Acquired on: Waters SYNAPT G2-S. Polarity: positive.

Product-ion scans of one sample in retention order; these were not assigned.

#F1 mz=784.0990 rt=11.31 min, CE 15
86.096 (10), 184.073 (100), 283.263 (18), 559.828 (6), 706.772 (10), 756.456 (6), 770.290 (9), 770.484 (8), 782.225 (7), 784.090 (9)

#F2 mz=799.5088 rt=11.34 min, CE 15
184.073 (51), 238.817 (19), 475.281 (20), 538.811 (18), 656.016 (21), 686.026 (19), 728.984 (27), 752.207 (24), 764.206 (24), 799.511 (100)

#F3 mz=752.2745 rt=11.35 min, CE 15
457.924 (71), 492.803 (72), 497.801 (62), 559.339 (96), 572.351 (72), 613.623 (76), 689.616 (73), 697.826 (62), 723.833 (62), 734.457 (100)

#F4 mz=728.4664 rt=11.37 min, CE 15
349.826 (95), 443.934 (59), 486.501 (59), 499.311 (69), 539.377 (68), 696.635 (73), 705.289 (100), 713.860 (61), 714.651 (97), 721.845 (98)

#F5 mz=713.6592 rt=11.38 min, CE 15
345.023 (65), 405.998 (56), 458.083 (55), 484.970 (80), 508.317 (50), 604.384 (83), 698.528 (51), 703.781 (100), 706.768 (58), 708.107 (91)

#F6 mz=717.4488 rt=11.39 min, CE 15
89.061 (40), 516.113 (30), 663.602 (26), 667.409 (26), 676.430 (30), 685.430 (38), 696.926 (35), 703.045 (28), 706.273 (62), 717.451 (100)

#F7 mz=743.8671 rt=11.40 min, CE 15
184.073 (100), 312.191 (62), 545.344 (94), 588.972 (67), 598.756 (64), 632.386 (61), 729.866 (65), 734.791 (64), 738.578 (87), 740.880 (63)

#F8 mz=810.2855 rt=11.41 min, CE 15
184.073 (100), 309.280 (45), 588.515 (22), 745.257 (20), 753.981 (19), 782.304 (20), 786.381 (25), 791.230 (20), 793.503 (18), 795.272 (30)

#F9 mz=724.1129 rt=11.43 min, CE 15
496.097 (66), 512.561 (69), 597.179 (59), 605.018 (63), 627.384 (100), 654.646 (61), 696.947 (59), 698.412 (71), 715.437 (61), 716.196 (74)

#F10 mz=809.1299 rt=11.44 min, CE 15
184.074 (100), 587.150 (22), 638.072 (29), 648.721 (21), 729.274 (22), 767.490 (27), 775.473 (31), 776.289 (29), 791.124 (37), 798.271 (27)

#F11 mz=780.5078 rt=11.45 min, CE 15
184.073 (93), 597.475 (49), 597.490 (48), 692.476 (46), 721.481 (92), 724.692 (47), 752.471 (65), 755.858 (49), 760.067 (52), 770.154 (100)

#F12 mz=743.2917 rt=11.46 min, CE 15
184.072 (85), 519.308 (50), 558.166 (65), 680.421 (45), 684.932 (40), 707.324 (59), 734.124 (100), 738.503 (42), 741.467 (79), 743.302 (47)

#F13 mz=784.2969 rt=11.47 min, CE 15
86.097 (9), 125.001 (12), 184.073 (100), 185.074 (12), 283.264 (23), 585.503 (10), 632.999 (13), 770.085 (10), 782.559 (9), 784.305 (11)

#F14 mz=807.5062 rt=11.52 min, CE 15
184.072 (100), 517.306 (46), 651.778 (34), 713.478 (54), 745.084 (39), 787.156 (51), 793.480 (43), 800.810 (44), 805.175 (38), 805.736 (41)

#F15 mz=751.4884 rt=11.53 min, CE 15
420.001 (58), 452.065 (54), 508.876 (58), 612.039 (100), 663.917 (53), 681.761 (82), 684.741 (53), 718.563 (58), 728.433 (66), 730.571 (72)

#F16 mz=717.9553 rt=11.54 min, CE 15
372.240 (65), 389.883 (69), 489.299 (65), 523.314 (65), 572.455 (63), 572.732 (100), 576.697 (61), 628.884 (67), 705.654 (81), 709.440 (98)

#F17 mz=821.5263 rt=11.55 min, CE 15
101.059 (55), 555.131 (49), 626.405 (47), 646.084 (52), 676.728 (39), 701.243 (70), 778.494 (39), 789.907 (37), 807.266 (38), 821.526 (100)

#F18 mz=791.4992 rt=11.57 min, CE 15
573.559 (40), 611.497 (36), 704.769 (32), 723.254 (61), 733.939 (32), 764.485 (34), 768.617 (33), 773.466 (51), 776.671 (39), 791.495 (100)

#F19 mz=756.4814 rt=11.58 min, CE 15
184.073 (100), 623.526 (13), 629.733 (11), 669.933 (14), 670.991 (11), 683.407 (11), 693.770 (10), 730.176 (10), 743.862 (16), 756.480 (29)

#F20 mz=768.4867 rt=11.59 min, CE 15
283.261 (100), 464.533 (71), 592.040 (80), 598.038 (72), 617.384 (76), 629.531 (74), 687.272 (83), 737.950 (76), 741.860 (82), 768.485 (80)

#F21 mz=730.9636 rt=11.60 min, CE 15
432.932 (65), 435.262 (77), 463.473 (62), 518.986 (68), 538.303 (62), 600.357 (66), 613.869 (66), 645.655 (100), 701.262 (78), 709.947 (61)

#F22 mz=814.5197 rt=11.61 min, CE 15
125.004 (13), 184.075 (100), 185.075 (18), 608.783 (15), 611.045 (13), 675.244 (20), 718.110 (15), 801.654 (26), 802.117 (14), 814.510 (20)

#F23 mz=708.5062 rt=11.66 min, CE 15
383.139 (19), 439.201 (45), 495.263 (100), 496.267 (31), 551.326 (54), 552.329 (20), 607.388 (55), 608.391 (24), 663.451 (71), 664.454 (34)

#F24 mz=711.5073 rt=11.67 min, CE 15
440.205 (44), 496.270 (43), 497.271 (65), 498.275 (20), 552.337 (18), 553.334 (35), 608.395 (21), 609.387 (24), 609.399 (37), 665.455 (100)

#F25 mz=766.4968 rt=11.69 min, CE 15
89.056 (54), 309.276 (61), 584.990 (35), 593.020 (43), 606.627 (38), 619.377 (49), 691.432 (44), 701.405 (100), 718.454 (34), 720.062 (40)

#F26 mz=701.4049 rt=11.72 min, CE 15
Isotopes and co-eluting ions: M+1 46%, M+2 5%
184.072 (3), 369.968 (1), 495.261 (3), 495.271 (1), 551.326 (2), 607.380 (1), 607.398 (2), 663.451 (3), 695.107 (1), 701.405 (100)

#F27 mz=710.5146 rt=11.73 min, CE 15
439.202 (20), 440.205 (36), 495.266 (37), 496.267 (100), 497.271 (24), 552.329 (63), 608.392 (72), 609.394 (21), 664.454 (63), 665.456 (46)

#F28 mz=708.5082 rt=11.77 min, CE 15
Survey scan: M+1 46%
383.139 (22), 439.201 (47), 495.264 (100), 496.266 (37), 551.326 (59), 552.330 (24), 607.389 (54), 608.391 (26), 663.451 (62), 664.454 (34)

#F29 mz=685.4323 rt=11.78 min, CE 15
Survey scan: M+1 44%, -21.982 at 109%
685.394 (1), 685.432 (100), 685.553 (1)

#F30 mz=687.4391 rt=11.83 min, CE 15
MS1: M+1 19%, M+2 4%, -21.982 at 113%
351.222 (6), 447.275 (6), 449.920 (4), 449.949 (4), 528.756 (5), 567.020 (5), 608.124 (4), 631.893 (4), 663.914 (4), 687.438 (100)

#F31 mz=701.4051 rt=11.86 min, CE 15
184.072 (8), 507.579 (5), 546.333 (3), 622.937 (3), 642.403 (4), 663.454 (4), 694.168 (4), 695.104 (3), 699.854 (4), 701.402 (100)

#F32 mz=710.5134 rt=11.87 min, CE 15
439.200 (30), 440.209 (34), 495.264 (28), 496.265 (91), 497.269 (19), 551.319 (17), 552.329 (62), 608.390 (67), 664.452 (100), 665.451 (21)

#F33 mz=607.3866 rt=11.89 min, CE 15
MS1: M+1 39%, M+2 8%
327.075 (51), 328.077 (22), 383.140 (99), 439.204 (84), 495.257 (100), 495.267 (49), 496.260 (49), 496.269 (42), 551.323 (28), 552.329 (21)

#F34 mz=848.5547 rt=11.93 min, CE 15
514.524 (11), 670.064 (10), 785.244 (8), 789.480 (20), 790.479 (28), 791.496 (9), 838.521 (10), 846.543 (7), 846.785 (9), 848.551 (100)

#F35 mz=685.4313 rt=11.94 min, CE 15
394.749 (9), 548.248 (9), 551.737 (9), 581.032 (12), 622.386 (12), 644.991 (10), 668.417 (10), 673.816 (10), 675.080 (11), 685.431 (100)

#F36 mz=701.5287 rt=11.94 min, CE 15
89.061 (6), 351.308 (6), 481.958 (6), 507.726 (6), 524.305 (7), 545.915 (7), 561.853 (6), 563.544 (7), 670.084 (7), 701.528 (100)

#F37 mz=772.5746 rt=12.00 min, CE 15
86.098 (15), 184.073 (100), 227.199 (25), 648.391 (15), 751.961 (16), 762.951 (15), 763.717 (20), 764.877 (13), 766.091 (14), 772.579 (51)

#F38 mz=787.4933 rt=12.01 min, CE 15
184.073 (100), 413.993 (24), 437.088 (21), 585.101 (21), 612.994 (26), 738.145 (24), 748.238 (19), 776.523 (24), 779.641 (27), 787.485 (45)

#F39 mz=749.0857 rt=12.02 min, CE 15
184.073 (100), 338.203 (95), 423.762 (90), 447.260 (79), 550.345 (83), 636.379 (89), 680.913 (70), 702.441 (97), 729.095 (77), 730.939 (100)

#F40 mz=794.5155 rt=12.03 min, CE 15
184.077 (69), 504.545 (91), 530.984 (64), 564.912 (61), 582.859 (100), 680.808 (76), 723.964 (71), 742.029 (71), 771.978 (79), 783.258 (71)

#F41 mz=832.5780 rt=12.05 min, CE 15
184.075 (16), 489.228 (9), 649.511 (73), 650.505 (14), 650.518 (16), 773.489 (13), 773.506 (41), 774.507 (23), 819.519 (11), 832.576 (100)

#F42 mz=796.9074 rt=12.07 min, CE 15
184.073 (100), 432.511 (79), 709.184 (51), 718.554 (45), 733.969 (53), 737.451 (44), 764.716 (40), 770.306 (50), 782.788 (55), 785.695 (55)

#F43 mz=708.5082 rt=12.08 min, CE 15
383.142 (15), 439.201 (45), 457.525 (16), 495.262 (100), 496.264 (36), 551.324 (50), 607.386 (35), 663.453 (52), 664.440 (21), 664.463 (20)

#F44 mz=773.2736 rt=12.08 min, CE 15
184.072 (100), 509.303 (24), 520.068 (23), 571.944 (23), 595.956 (21), 635.247 (25), 665.748 (43), 724.623 (24), 730.694 (21), 764.786 (27)

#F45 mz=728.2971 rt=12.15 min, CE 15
227.202 (100), 549.583 (36), 574.087 (39), 584.366 (45), 604.382 (40), 615.720 (53), 644.071 (50), 689.098 (52), 715.642 (41), 719.341 (38)

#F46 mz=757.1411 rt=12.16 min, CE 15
86.096 (11), 89.061 (9), 184.072 (100), 474.277 (8), 479.290 (9), 490.108 (8), 609.693 (9), 689.431 (11), 706.637 (9), 741.976 (13)

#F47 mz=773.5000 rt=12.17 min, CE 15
184.073 (100), 414.009 (31), 473.459 (46), 636.207 (32), 650.517 (23), 685.826 (28), 750.469 (20), 764.732 (22), 767.100 (33), 773.509 (43)

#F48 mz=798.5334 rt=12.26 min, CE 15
184.075 (25), 569.606 (20), 602.039 (11), 606.131 (15), 653.192 (11), 739.459 (74), 739.475 (13), 740.464 (24), 778.479 (12), 798.534 (100)

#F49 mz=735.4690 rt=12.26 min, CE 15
505.305 (56), 553.935 (57), 562.508 (71), 591.871 (59), 604.884 (82), 708.609 (73), 713.153 (58), 713.200 (65), 735.459 (89), 735.476 (100)

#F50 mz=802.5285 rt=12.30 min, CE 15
86.096 (25), 184.073 (100), 589.953 (33), 615.660 (20), 619.463 (29), 635.772 (21), 649.389 (24), 700.732 (23), 773.018 (31), 802.522 (57)

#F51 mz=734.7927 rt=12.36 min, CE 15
101.060 (17), 184.073 (100), 435.256 (19), 548.115 (17), 623.368 (17), 675.040 (19), 704.838 (23), 719.131 (24), 723.870 (32), 724.640 (18)

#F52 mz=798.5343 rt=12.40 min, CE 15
184.071 (15), 537.655 (9), 739.440 (7), 739.460 (43), 739.478 (10), 740.467 (12), 741.463 (7), 758.690 (7), 778.860 (7), 798.534 (100)

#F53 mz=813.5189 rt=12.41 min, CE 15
86.097 (7), 103.077 (4), 184.073 (100), 185.074 (5), 409.101 (4), 644.676 (4), 650.515 (7), 745.990 (3), 752.869 (4), 799.082 (5)

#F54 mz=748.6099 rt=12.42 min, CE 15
180.846 (61), 184.073 (100), 468.772 (35), 606.535 (32), 617.110 (30), 625.510 (32), 675.739 (44), 690.677 (44), 709.688 (50), 738.430 (40)

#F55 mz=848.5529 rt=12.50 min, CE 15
474.291 (33), 577.515 (33), 599.496 (40), 723.491 (35), 782.547 (39), 782.563 (100), 783.567 (60), 789.477 (35), 837.234 (34), 848.549 (56)

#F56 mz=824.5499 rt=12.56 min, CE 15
591.924 (14), 641.409 (15), 682.893 (12), 765.475 (87), 766.477 (24), 767.476 (23), 767.501 (10), 810.328 (11), 824.544 (100), 824.561 (52)

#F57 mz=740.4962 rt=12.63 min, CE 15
357.227 (64), 363.168 (78), 369.713 (81), 531.575 (63), 556.737 (56), 590.364 (58), 621.408 (95), 622.396 (100), 631.717 (79), 704.687 (84)

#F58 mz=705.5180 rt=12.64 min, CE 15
184.073 (80), 238.150 (89), 306.865 (66), 370.211 (100), 409.497 (56), 503.824 (91), 658.438 (65), 660.758 (79), 663.446 (80), 680.919 (61)

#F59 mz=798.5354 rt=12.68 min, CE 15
86.098 (5), 184.072 (13), 493.138 (5), 577.519 (4), 652.230 (6), 739.463 (45), 740.470 (25), 741.464 (6), 741.477 (5), 798.536 (100)

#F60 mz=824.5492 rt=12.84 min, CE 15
184.075 (6), 645.466 (5), 645.479 (15), 761.020 (5), 765.475 (40), 765.486 (15), 766.477 (37), 767.483 (14), 769.476 (18), 824.551 (100)

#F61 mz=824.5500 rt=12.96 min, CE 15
660.172 (6), 765.474 (34), 765.494 (22), 766.478 (27), 766.489 (9), 767.479 (6), 769.471 (10), 820.682 (7), 822.317 (6), 824.555 (100)

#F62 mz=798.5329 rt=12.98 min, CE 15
184.074 (15), 548.521 (7), 687.271 (6), 739.462 (57), 740.467 (12), 740.485 (7), 741.457 (8), 783.825 (8), 796.910 (7), 798.535 (100)

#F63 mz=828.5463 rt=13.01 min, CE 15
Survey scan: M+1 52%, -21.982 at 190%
146.982 (4), 623.502 (8), 624.500 (4), 645.482 (79), 646.485 (36), 647.486 (7), 769.472 (45), 770.475 (22), 771.476 (5), 828.545 (100)

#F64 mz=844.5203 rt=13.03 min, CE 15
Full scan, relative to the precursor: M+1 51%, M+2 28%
520.566 (3), 623.502 (4), 662.457 (4), 663.447 (3), 746.638 (4), 785.446 (61), 786.452 (27), 787.430 (6), 787.452 (10), 844.518 (100)

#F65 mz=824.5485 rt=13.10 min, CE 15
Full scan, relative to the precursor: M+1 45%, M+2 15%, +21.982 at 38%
505.046 (6), 641.486 (6), 645.480 (9), 765.479 (39), 765.494 (13), 766.464 (6), 766.487 (17), 767.469 (6), 767.495 (12), 824.550 (100)

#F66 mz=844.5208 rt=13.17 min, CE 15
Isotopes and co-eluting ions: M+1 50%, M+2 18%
184.074 (4), 487.486 (3), 661.446 (8), 662.458 (4), 785.446 (45), 786.446 (31), 786.470 (5), 787.447 (10), 826.056 (3), 844.517 (100)

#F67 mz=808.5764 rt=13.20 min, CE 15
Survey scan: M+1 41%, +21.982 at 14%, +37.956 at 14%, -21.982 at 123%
146.981 (9), 184.073 (100), 185.076 (12), 603.535 (9), 625.513 (35), 626.509 (9), 626.522 (9), 749.505 (34), 750.510 (13), 808.576 (88)

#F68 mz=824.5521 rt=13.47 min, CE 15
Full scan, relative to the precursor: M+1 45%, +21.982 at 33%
184.073 (14), 502.331 (3), 506.355 (2), 641.486 (3), 765.479 (44), 766.484 (18), 766.551 (4), 767.487 (10), 799.464 (3), 824.551 (100)

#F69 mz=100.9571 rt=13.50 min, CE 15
51.899 (6), 55.213 (9), 60.419 (6), 63.283 (7), 65.527 (6), 68.917 (5), 71.854 (38), 94.024 (100)

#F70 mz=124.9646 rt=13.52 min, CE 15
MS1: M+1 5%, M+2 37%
53.088 (100), 53.117 (3), 84.961 (8), 96.266 (4), 110.193 (3)

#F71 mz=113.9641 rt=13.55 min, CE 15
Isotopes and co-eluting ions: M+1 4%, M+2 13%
54.950 (35), 70.924 (72), 72.885 (66), 77.005 (76), 83.914 (31), 85.881 (100), 91.019 (89), 95.012 (86), 97.874 (45), 110.149 (30)

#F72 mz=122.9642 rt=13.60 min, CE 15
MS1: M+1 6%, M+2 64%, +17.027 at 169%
112.394 (100)

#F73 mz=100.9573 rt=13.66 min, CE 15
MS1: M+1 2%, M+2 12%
55.957 (100), 86.246 (88)

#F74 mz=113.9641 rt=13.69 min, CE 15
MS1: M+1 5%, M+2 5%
52.963 (30), 73.977 (36), 75.100 (37), 75.945 (35), 77.908 (85), 84.107 (100), 87.923 (70), 99.097 (30)

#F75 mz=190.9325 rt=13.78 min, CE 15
84.939 (25), 109.967 (76), 111.966 (24), 130.962 (31), 132.903 (34), 150.912 (39), 150.967 (49), 151.053 (100), 154.924 (42), 161.960 (28)

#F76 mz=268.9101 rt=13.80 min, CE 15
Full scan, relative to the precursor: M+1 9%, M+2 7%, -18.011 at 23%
132.904 (100), 140.875 (27), 150.914 (38), 169.870 (29), 172.858 (23), 180.919 (21), 184.861 (28), 185.883 (72), 187.880 (18), 191.933 (21)

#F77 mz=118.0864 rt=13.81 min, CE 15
88.581 (100), 108.534 (14), 118.086 (17)

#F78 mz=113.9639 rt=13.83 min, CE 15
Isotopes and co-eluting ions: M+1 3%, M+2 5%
70.934 (55), 71.936 (68), 93.060 (68), 101.081 (100)

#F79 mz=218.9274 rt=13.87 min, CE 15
108.087 (100), 125.964 (15), 132.904 (19), 133.912 (44), 138.965 (16), 151.923 (21), 167.899 (22), 178.073 (30), 209.873 (33), 210.879 (21)

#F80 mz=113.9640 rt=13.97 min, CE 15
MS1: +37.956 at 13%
59.929 (67), 64.973 (61), 74.075 (58), 90.929 (31), 92.885 (100), 93.131 (62), 94.908 (71), 97.884 (38)

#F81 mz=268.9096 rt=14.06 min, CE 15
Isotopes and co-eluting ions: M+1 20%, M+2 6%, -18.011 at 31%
123.876 (78), 132.904 (100), 139.866 (78), 140.872 (84), 149.908 (69), 185.889 (100), 192.910 (98), 206.874 (92), 210.878 (98), 212.877 (73)

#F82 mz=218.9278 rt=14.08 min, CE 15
113.949 (55), 132.901 (57), 132.906 (63), 133.910 (89), 138.960 (63), 138.964 (51), 151.924 (100), 162.986 (62), 180.904 (66), 217.086 (89)

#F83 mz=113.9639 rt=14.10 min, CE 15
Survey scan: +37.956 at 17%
56.893 (100), 86.117 (55), 94.030 (48), 104.093 (58)

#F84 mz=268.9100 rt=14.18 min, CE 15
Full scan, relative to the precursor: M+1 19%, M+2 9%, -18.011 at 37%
149.904 (51), 155.857 (45), 177.107 (46), 180.053 (65), 182.939 (100), 187.882 (41), 198.930 (53), 215.827 (45), 221.889 (54), 232.898 (44)

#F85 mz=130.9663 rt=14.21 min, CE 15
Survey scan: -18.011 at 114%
66.430 (100)

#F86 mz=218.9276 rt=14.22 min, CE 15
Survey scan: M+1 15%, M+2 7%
120.955 (31), 130.898 (25), 132.905 (21), 133.913 (100), 149.909 (36), 150.914 (45), 151.922 (30), 160.947 (32), 215.868 (39), 217.087 (26)

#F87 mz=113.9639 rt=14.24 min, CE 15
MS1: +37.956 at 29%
66.004 (61), 72.938 (45), 93.954 (70), 98.106 (50), 103.119 (56), 110.888 (100)

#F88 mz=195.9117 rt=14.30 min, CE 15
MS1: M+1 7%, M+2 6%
99.995 (42), 103.920 (35), 104.958 (84), 114.151 (40), 120.954 (65), 132.903 (55), 178.899 (45), 182.928 (100), 192.206 (41), 192.852 (48)

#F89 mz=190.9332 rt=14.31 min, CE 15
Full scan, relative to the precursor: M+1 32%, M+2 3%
129.933 (47), 132.899 (42), 132.904 (100), 143.857 (36), 144.162 (75), 153.968 (36), 168.925 (59), 169.155 (72), 181.066 (55), 183.854 (39)

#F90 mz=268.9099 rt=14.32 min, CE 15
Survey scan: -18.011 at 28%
150.913 (82), 152.861 (62), 166.887 (64), 168.921 (77), 177.899 (75), 210.876 (88), 210.884 (78), 217.857 (64), 217.878 (71), 228.888 (100)

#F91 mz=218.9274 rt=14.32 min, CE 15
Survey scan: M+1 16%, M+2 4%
120.955 (26), 127.960 (51), 132.905 (83), 143.073 (25), 149.926 (31), 150.915 (33), 155.909 (48), 166.010 (32), 173.050 (33), 217.092 (100)

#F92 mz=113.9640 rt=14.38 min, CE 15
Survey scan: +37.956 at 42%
72.384 (100)

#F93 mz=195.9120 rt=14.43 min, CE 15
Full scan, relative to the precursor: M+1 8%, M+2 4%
120.955 (92), 121.955 (71), 132.909 (90), 135.017 (74), 138.963 (100), 144.153 (71), 160.072 (85), 169.791 (88), 180.080 (90), 183.126 (85)

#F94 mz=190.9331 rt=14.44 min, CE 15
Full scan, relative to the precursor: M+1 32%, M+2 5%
79.950 (27), 87.972 (23), 132.902 (100), 132.908 (40), 133.175 (15), 150.913 (20), 151.914 (28), 168.916 (17), 168.929 (22)

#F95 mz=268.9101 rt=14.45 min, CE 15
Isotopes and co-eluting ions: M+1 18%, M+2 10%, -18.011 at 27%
132.902 (63), 146.922 (45), 148.901 (48), 150.937 (53), 166.934 (56), 192.873 (55), 210.886 (100), 224.898 (46), 229.904 (65), 231.785 (55)

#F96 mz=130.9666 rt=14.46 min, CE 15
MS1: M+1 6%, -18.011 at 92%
77.880 (100)

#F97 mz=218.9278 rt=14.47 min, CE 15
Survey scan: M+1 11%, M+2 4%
84.963 (81), 88.955 (46), 96.962 (87), 132.901 (58), 133.915 (58), 143.860 (42), 151.924 (100), 166.933 (94), 182.084 (83), 201.044 (48)

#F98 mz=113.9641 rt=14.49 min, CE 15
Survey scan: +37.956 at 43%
78.012 (80), 89.071 (60), 95.923 (80), 104.934 (100)

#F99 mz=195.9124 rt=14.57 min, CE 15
64.988 (41), 72.939 (40), 103.091 (100), 113.960 (39), 128.036 (45), 139.882 (50), 140.061 (34), 166.131 (71), 173.826 (37), 187.916 (48)

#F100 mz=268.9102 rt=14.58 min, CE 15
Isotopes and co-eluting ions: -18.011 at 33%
168.041 (53), 177.229 (44), 192.871 (100), 196.873 (52), 199.876 (66), 200.930 (44), 210.886 (48), 227.874 (69), 228.893 (55), 230.891 (43)

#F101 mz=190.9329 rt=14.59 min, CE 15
100.930 (24), 107.053 (20), 113.964 (28), 132.904 (29), 133.904 (18), 135.047 (31), 141.976 (44), 150.912 (100), 150.919 (43), 157.846 (44)

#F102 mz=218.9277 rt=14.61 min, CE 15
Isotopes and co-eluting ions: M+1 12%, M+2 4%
84.963 (31), 133.910 (100), 134.001 (29), 150.911 (29), 151.923 (57), 152.925 (56), 178.927 (47), 190.072 (54), 216.076 (34), 217.089 (39)

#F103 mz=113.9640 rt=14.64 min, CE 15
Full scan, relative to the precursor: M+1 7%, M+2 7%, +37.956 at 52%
52.734 (23), 73.769 (100), 96.607 (41)

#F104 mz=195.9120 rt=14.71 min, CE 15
80.882 (94), 90.063 (92), 107.947 (61), 117.934 (92), 120.953 (100), 120.957 (73), 126.082 (63), 138.963 (61), 167.074 (69), 179.088 (69)

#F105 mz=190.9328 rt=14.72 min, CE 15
56.938 (24), 102.946 (56), 115.980 (55), 132.904 (32), 132.908 (48), 133.905 (39), 135.045 (100), 153.952 (77), 159.130 (27), 163.085 (56)

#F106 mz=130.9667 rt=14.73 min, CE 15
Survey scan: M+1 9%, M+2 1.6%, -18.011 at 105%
60.765 (60), 72.937 (100)

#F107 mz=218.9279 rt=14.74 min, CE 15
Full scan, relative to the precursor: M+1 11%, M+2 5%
130.910 (36), 133.910 (100), 138.968 (25), 151.922 (61), 152.070 (24), 153.069 (27), 169.932 (62), 180.956 (27), 182.883 (56), 217.084 (26)

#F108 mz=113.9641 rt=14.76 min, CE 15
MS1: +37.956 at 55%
58.032 (35), 65.039 (30), 94.112 (19), 103.862 (100)

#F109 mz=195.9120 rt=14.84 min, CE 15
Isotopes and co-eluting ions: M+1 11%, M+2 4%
131.047 (43), 136.931 (56), 139.159 (46), 161.838 (43), 169.985 (46), 171.936 (54), 175.123 (98), 178.231 (100), 185.022 (39), 193.880 (75)

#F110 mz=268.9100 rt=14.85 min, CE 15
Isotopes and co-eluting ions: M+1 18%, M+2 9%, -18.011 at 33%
149.908 (49), 162.114 (73), 169.930 (54), 184.946 (54), 192.869 (100), 197.922 (50), 209.875 (86), 212.087 (49), 228.889 (59), 235.733 (50)

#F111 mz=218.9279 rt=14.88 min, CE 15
116.910 (31), 130.901 (22), 130.926 (30), 132.905 (28), 133.906 (39), 133.912 (100), 151.921 (39), 185.928 (26), 202.074 (37), 217.087 (86)

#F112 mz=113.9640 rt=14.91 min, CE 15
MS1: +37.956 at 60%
82.285 (100), 84.369 (77)

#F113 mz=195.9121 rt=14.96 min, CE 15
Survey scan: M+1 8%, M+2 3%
88.901 (100), 99.952 (37), 122.004 (42), 122.951 (45), 133.042 (33), 138.952 (25), 140.950 (43), 152.113 (27), 177.960 (36), 178.218 (35)

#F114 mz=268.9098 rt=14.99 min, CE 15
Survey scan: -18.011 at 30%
112.898 (30), 155.862 (52), 192.869 (34), 192.894 (23), 195.908 (22), 196.880 (44), 210.882 (100), 212.883 (28), 223.183 (26), 228.888 (30)

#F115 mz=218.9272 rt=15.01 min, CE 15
130.923 (22), 132.907 (36), 133.912 (92), 144.189 (21), 151.922 (100), 156.889 (38), 160.872 (39), 185.929 (22), 208.947 (25), 217.092 (22)
